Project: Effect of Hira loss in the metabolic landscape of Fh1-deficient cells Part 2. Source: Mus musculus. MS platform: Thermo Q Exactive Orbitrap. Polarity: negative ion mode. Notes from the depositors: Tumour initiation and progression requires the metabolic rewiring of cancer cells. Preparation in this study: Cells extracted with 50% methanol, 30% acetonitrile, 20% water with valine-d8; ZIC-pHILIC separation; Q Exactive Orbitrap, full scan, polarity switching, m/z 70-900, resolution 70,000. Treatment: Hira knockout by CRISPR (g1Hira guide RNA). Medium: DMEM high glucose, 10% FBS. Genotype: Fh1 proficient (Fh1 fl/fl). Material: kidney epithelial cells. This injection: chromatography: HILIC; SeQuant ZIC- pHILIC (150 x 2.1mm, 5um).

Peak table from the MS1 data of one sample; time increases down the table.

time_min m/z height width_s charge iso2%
13.00 519.053 1.8e5 7 - -
13.00 476.959 9.9e4 8 - -
13.00 565.961 9.6e4 10 - -
13.00 358.948 7.6e4 9 - -
13.02 117.019 6.1e5 19 - -
13.02 103.999 3.3e5 9 - -
13.02 440.133 2.5e5 9 1 -
13.02 118.999 7.9e4 14 - -
13.02 552.954 7.4e4 9 - -
13.02 645.922 6.6e4 18 - -
13.02 378.982 6.5e4 8 - -
13.04 191.020 6.5e5 49 - -
13.04 216.981 4.6e5 10 1 -
13.04 219.563 1.8e5 9 2 -
13.04 149.009 1.1e5 14 - -
13.06 742.069 1.8e5 11 1 -
13.06 821.900 1.7e5 29 1 -
13.06 815.054 6.6e4 31 - -
13.08 219.186 1.2e5 60 - -
13.08 200.174 7.1e4 102 - -
13.10 303.084 7.0e5 8 1 -
13.10 625.949 6.3e5 28 - -
13.10 168.981 4.0e5 11 - -
13.10 401.062 2.1e5 8 - -
13.10 401.050 2.0e5 8 - -
13.10 349.054 6.6e4 16 - -
13.12 89.024 9.3e5 95 - -
13.12 73.030 7.8e5 18 - -
13.12 205.035 1.4e5 10 - -
13.12 95.025 8.9e4 317 - -
13.12 281.249 7.5e4 95 - -
13.15 98.025 8.1e5 18 - -
13.15 745.903 9.7e4 40 - -
13.19 103.999 3.7e5 6 - -
13.19 166.975 1.0e5 15 - -
13.21 843.881 9.2e4 34 - -
13.21 146.046 8.3e4 15 - -
13.21 608.837 7.1e4 23 - -
13.23 338.067 1.2e5 9 - -
13.25 194.900 1.3e5 54 - -
13.25 499.988 1.1e5 16 - -
13.25 619.947 8.1e4 16 - -
13.25 597.965 7.9e4 11 - -
13.27 117.019 5.7e5 8 - -
13.27 178.884 3.1e5 60 - -
13.27 180.981 2.7e5 21 - -
13.27 197.895 2.7e5 58 1 -
13.29 282.963 5.8e5 18 - -
13.29 284.911 2.4e5 19 - -
13.29 289.068 2.1e5 9 - -
13.29 387.035 1.3e5 8 - -
13.29 198.992 7.6e4 55 - -
13.31 336.888 1.6e5 24 - -
13.31 532.843 1.4e5 25 - -
13.31 380.940 1.0e5 24 - -
13.31 387.046 8.8e4 8 - -
13.31 274.872 6.9e4 20 - -
13.33 88.988 5.9e5 5 - -
13.33 254.913 3.1e5 55 - -
13.33 103.999 3.1e5 8 - -
13.33 370.979 1.8e5 13 - -
13.33 219.167 1.0e5 28 - -
13.33 633.127 7.8e4 10 - -
13.33 236.023 7.5e4 6 - -
13.33 198.893 6.8e4 47 - -
13.35 98.025 7.7e5 20 - -
13.35 305.069 5.7e5 9 2 -
13.35 184.958 4.1e5 10 - -
13.35 709.122 2.7e5 9 1 -
13.38 588.075 3.6e5 10 1 -
13.40 88.988 8.0e5 6 - -
13.40 133.014 7.9e5 16 - -
13.40 744.085 7.0e5 10 1 9
13.40 371.538 6.8e5 10 2 -
13.40 186.965 1.3e5 9 - -
13.42 84.009 6.6e5 24 - -
13.42 275.088 1.5e5 8 - -
13.42 434.865 1.4e5 26 - -
13.42 219.164 1.2e5 285 - -
13.42 842.062 9.0e4 11 - -
13.46 96.956 7.7e4 10 - -
13.48 129.019 3.8e5 6 - -
13.48 264.952 1.1e5 6 - -
13.48 352.968 1.1e5 6 - -
13.48 359.050 1.0e5 8 - -
13.50 176.926 4.4e5 8 - -
13.50 266.900 2.9e5 8 - -
13.50 292.914 1.7e5 22 - -
13.50 334.958 1.2e5 5 - -
13.52 359.040 1.8e5 8 - -
13.52 465.982 1.8e5 16 - -
13.52 194.917 9.4e4 5 - -
13.55 98.025 7.1e5 21 - -
13.55 216.919 4.9e5 13 - -
13.55 247.057 4.1e5 9 - -
13.55 195.927 2.8e5 9 - -
13.55 174.937 2.7e5 22 - -
13.55 308.048 2.6e5 10 - -
13.55 254.904 2.4e5 20 - -
13.55 176.917 2.3e5 8 - -
